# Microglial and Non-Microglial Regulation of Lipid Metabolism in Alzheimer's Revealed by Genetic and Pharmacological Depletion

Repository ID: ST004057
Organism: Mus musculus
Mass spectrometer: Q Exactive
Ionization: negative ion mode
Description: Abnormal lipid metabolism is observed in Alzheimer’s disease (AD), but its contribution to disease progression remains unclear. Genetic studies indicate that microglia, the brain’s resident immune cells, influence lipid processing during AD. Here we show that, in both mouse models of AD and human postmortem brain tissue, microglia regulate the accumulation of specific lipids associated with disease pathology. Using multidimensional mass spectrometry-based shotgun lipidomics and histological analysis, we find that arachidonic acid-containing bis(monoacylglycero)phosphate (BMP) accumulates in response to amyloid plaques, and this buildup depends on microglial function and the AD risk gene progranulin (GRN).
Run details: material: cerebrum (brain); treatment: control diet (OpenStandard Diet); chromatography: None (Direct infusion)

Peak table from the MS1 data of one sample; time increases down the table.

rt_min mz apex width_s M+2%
3.08 675.939 1.8e4 3 -
3.08 810.562 1.8e4 9 -
3.08 937.805 1.8e4 6 -
3.08 908.922 1.6e4 4 -
3.08 689.393 1.6e4 7 -
3.08 725.936 1.6e4 9 -
3.08 771.360 1.4e4 6 -
3.08 604.324 1.3e4 6 -
3.08 973.548 1.3e4 6 -
3.08 781.531 1.2e4 3 -
3.08 649.406 1.2e4 4 -
3.08 694.356 1.1e4 9 -
3.08 583.229 1.1e4 6 -
3.08 822.576 1.1e4 4 -
3.08 607.360 9.6e3 7 -
3.08 722.337 8.7e3 4 -
3.10 825.930 1.4e4 5 -
3.10 754.441 9.8e3 3 -
3.10 719.398 9.8e3 4 -
3.10 771.954 7.9e3 4 -
3.11 982.862 1.3e4 12 -
3.11 772.396 1.2e4 9 -
3.12 781.518 2.9e4 4 -
3.12 756.935 1.6e4 8 -
3.12 790.937 1.6e4 3 -
3.12 660.386 1.6e4 16 -
3.12 758.387 1.5e4 10 -
3.12 813.581 1.3e4 6 -
3.12 634.335 1.2e4 9 -
3.12 586.349 1.2e4 9 -
3.12 785.993 1.1e4 3 -
3.12 657.484 1.0e4 5 -
3.12 678.471 9.8e3 6 -
3.13 659.945 2.5e4 4 -
3.15 902.601 1.1e4 4 -
3.16 684.956 1.0e4 4 -
3.17 745.556 7.2e3 2 -
3.18 602.366 8.6e3 5 -
3.18 975.779 3.6e4 4 -
3.18 659.547 3.3e4 5 -
